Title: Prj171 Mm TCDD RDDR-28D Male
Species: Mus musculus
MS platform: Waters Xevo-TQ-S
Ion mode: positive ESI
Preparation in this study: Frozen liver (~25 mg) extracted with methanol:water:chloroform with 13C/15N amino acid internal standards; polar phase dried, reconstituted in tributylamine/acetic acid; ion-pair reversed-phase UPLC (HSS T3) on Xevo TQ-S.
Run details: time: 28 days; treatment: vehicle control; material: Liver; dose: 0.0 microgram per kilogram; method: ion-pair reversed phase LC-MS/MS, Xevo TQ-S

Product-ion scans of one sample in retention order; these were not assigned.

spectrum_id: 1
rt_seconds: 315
data:
  150.1000: 650
  156.1000: 1000

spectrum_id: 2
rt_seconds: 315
data:
  150.1000: 630
  156.1000: 1000

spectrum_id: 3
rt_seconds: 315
data:
  150.1000: 647
  156.1000: 1000

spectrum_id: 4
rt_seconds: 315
data:
  150.1000: 607
  156.1000: 1000

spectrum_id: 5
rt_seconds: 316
data:
  150.1000: 643
  156.1000: 1000

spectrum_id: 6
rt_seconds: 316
data:
  150.1000: 646
  156.1000: 1000

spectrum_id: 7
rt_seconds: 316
data:
  150.1000: 629
  156.1000: 1000

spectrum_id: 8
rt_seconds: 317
data:
  150.1000: 640
  156.1000: 1000

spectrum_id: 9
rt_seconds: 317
data:
  150.1000: 628
  156.1000: 1000

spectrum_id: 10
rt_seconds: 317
data:
  150.1000: 586
  156.1000: 1000

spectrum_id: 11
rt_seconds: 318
data:
  150.1000: 550
  156.1000: 1000

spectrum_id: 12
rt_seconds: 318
data:
  150.1000: 571
  156.1000: 1000
